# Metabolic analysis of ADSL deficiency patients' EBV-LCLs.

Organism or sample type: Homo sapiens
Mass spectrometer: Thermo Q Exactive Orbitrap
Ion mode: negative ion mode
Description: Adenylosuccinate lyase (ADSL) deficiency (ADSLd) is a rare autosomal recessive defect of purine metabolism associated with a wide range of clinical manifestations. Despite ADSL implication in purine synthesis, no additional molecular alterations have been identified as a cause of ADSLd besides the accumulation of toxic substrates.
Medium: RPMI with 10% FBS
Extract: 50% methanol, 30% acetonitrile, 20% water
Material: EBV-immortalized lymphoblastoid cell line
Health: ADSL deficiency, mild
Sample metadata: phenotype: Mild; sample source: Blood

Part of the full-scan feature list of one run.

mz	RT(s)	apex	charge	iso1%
140.978	1069	4.9e5	-	-
436.845	1069	5.8e4	-	-
364.874	1070	1.7e5	-	-
344.878	1070	1.4e5	-	-
125.900	1070	1.2e5	-	-
500.816	1070	9.4e4	-	-
523.820	1070	5.4e4	-	-
356.885	1070	5.0e4	-	-
109.041	1071	5.0e4	-	-
73.030	1073	3.8e5	-	-
397.860	1073	1.5e5	-	-
417.856	1073	1.1e5	-	-
450.842	1073	1.1e5	-	-
503.825	1073	7.6e4	-	-
556.806	1074	6.1e4	-	-
125.900	1075	1.2e5	-	-
609.789	1075	7.0e4	-	-
158.851	1075	5.4e4	-	-
101.981	1076	1.0e5	-	-
219.187	1076	8.4e4	-	-
117.929	1078	5.3e5	-	-
195.906	1078	4.4e5	-	-
114.934	1078	2.2e5	-	-
140.966	1078	1.8e5	-	-
200.933	1078	7.6e4	-	-
802.742	1078	5.3e4	-	-
130.964	1079	7.1e4	-	-
114.938	1079	5.5e4	-	-
100.003	1079	5.5e4	-	-
250.037	1079	5.5e4	-	-
162.952	1080	1.4e5	-	-
100.995	1080	1.0e5	-	-
100.979	1080	9.3e4	-	-
178.975	1080	6.0e4	-	-
180.971	1080	5.0e4	-	-
654.788	1081	9.2e4	-	-
184.959	1081	8.9e4	-	-
99.009	1081	7.9e4	-	-
82.973	1081	5.5e4	-	-
222.915	1083	7.1e5	-	-
105.936	1083	5.9e5	-	-
266.929	1083	1.5e5	-	-
246.930	1083	1.4e5	-	-
122.963	1083	6.9e4	-	-
771.744	1083	6.2e4	-	-
372.894	1083	5.7e4	-	-
791.740	1083	5.6e4	-	-
85.030	1084	3.4e5	-	-
158.944	1084	3.0e5	-	-
100.976	1084	2.4e5	-	-
200.957	1084	2.1e5	-	-
270.943	1084	1.7e5	-	-
142.051	1084	1.7e5	-	-
162.940	1084	1.5e5	-	-
685.776	1084	1.1e5	-	-
500.818	1084	9.7e4	-	-
99.006	1084	9.4e4	-	-
228.968	1084	8.4e4	-	-
228.898	1084	8.4e4	-	-
124.972	1084	7.9e4	-	-
306.898	1084	7.0e4	-	-
199.955	1084	6.7e4	-	-
122.982	1084	5.0e4	-	-
124.002	1085	5.7e5	-	-
824.727	1085	3.9e5	-	-
100.996	1085	2.5e5	-	-
196.936	1085	2.0e5	-	-
559.815	1085	1.6e5	-	-
314.900	1085	1.4e5	-	-
184.976	1085	1.3e5	-	-
253.927	1085	1.3e5	-	-
462.869	1085	1.3e5	-	-
343.897	1085	1.2e5	-	-
738.759	1085	1.2e5	-	-
330.881	1085	8.4e4	-	-
632.794	1085	8.3e4	-	-
416.900	1085	6.4e4	-	-
546.826	1086	5.3e5	-	-
262.908	1086	4.8e5	-	-
440.885	1086	3.2e5	-	-
328.880	1086	3.2e5	-	-
718.762	1086	2.9e5	-	-
145.984	1086	2.4e5	-	-
291.896	1086	2.3e5	-	-
590.815	1086	1.7e5	-	-
665.780	1086	1.5e5	-	-
389.878	1086	1.4e5	-	-
359.892	1086	1.1e5	-	-
652.790	1086	1.0e5	-	-
401.370	1086	9.3e4	-	-
453.851	1086	8.2e4	-	-
288.887	1086	7.7e4	-	-
115.001	1086	7.6e4	-	-
142.982	1086	7.5e4	-	-
102.056	1088	6.0e5	-	-
356.905	1088	5.7e5	-	-
168.973	1088	5.3e5	-	-
250.940	1088	4.6e5	-	-
296.919	1088	3.6e5	-	-
147.963	1088	1.9e5	-	-
310.935	1088	1.5e5	-	-
293.920	1088	1.5e5	-	-
165.973	1088	1.5e5	-	-
227.948	1088	1.3e5	-	-
402.884	1088	1.3e5	-	-
124.983	1088	1.3e5	-	-
230.948	1088	1.1e5	-	-
368.384	1088	1.1e5	-	-
128.981	1088	1.0e5	-	-
82.974	1088	9.9e4	-	-
468.856	1088	8.6e4	-	-
579.811	1088	5.3e4	-	-
256.927	1089	6.5e5	-	-
378.886	1089	6.0e5	-	-
246.943	1089	4.5e5	-	-
95.986	1089	4.1e5	-	-
171.960	1089	4.0e5	-	-
187.955	1089	3.6e5	-	-
150.962	1089	3.5e5	-	-
204.971	1089	3.1e5	-	-
362.892	1089	2.5e5	-	-
224.916	1089	2.4e5	-	-
182.989	1089	2.2e5	-	-
394.851	1089	2.0e5	-	-
146.980	1089	1.7e5	-	-
164.978	1089	1.1e5	-	-
348.388	1089	9.3e4	2	43
134.973	1089	8.9e4	-	-
568.834	1089	8.8e4	-	-
71.983	1089	7.5e4	-	-
352.895	1089	7.0e4	-	-
237.932	1089	6.8e4	-	-
228.957	1090	3.0e5	-	-
180.958	1090	2.7e5	-	-
100.975	1090	2.6e5	-	-
277.925	1090	1.7e5	-	-
134.986	1090	1.4e5	-	-
434.844	1090	1.4e5	-	-
162.969	1090	9.7e4	-	-
184.943	1090	7.6e4	-	-
376.907	1090	6.5e4	-	-
91.040	1091	3.2e5	-	-
355.873	1091	3.1e5	-	-
628.772	1091	2.8e5	-	-
408.856	1091	2.6e5	-	-
500.825	1091	2.5e5	-	-
734.736	1091	1.3e5	-	-
118.952	1091	1.3e5	-	-
840.700	1091	1.1e5	-	-
85.986	1091	8.7e4	-	-
673.767	1091	7.3e4	-	-
169.968	1091	5.8e4	-	-
522.807	1093	3.4e5	-	-
145.979	1093	2.5e5	-	-
562.799	1093	1.5e5	-	-
206.047	1093	8.6e4	-	-
72.970	1094	5.6e5	-	-
456.835	1094	4.2e5	-	-
372.878	1094	2.2e5	-	-
328.889	1094	1.9e5	-	-
375.870	1094	1.8e5	-	-
284.899	1094	1.6e5	-	-
394.861	1094	1.5e5	-	-
456.860	1094	1.1e5	-	-
180.952	1094	8.9e4	-	-
219.164	1094	7.5e4	-	-
578.773	1094	7.5e4	-	-
312.894	1094	6.1e4	-	-
184.936	1094	5.5e4	-	-
87.020	1094	5.0e4	-	-
222.924	1095	3.5e5	-	-
644.745	1095	1.1e5	-	-
272.901	1095	1.0e5	-	-
410.824	1095	5.9e4	-	-
108.046	1095	5.1e4	-	-
118.958	1097	6.7e5	-	-
94.993	1097	6.2e5	-	-
432.816	1097	5.2e5	-	-
366.844	1097	5.2e5	-	-
538.781	1097	1.6e5	-	-
363.860	1097	1.5e5	-	-
472.809	1097	1.5e5	-	-
516.799	1097	1.3e5	-	-
344.853	1097	1.3e5	-	-
125.900	1097	1.3e5	-	-
100.997	1097	1.3e5	-	-
278.882	1097	1.3e5	-	-
206.929	1097	1.2e5	-	-
161.957	1097	1.2e5	-	-
424.830	1097	8.9e4	-	-
434.815	1097	7.7e4	-	-
187.934	1097	5.1e4	-	-
266.914	1098	2.1e5	-	-
388.853	1098	1.8e5	-	-
532.773	1098	1.2e5	-	-
472.835	1098	7.4e4	-	-
240.890	1098	7.2e4	-	-
282.903	1098	4.8e4	-	-
244.932	1099	2.1e5	-	-
328.850	1099	1.5e5	-	-
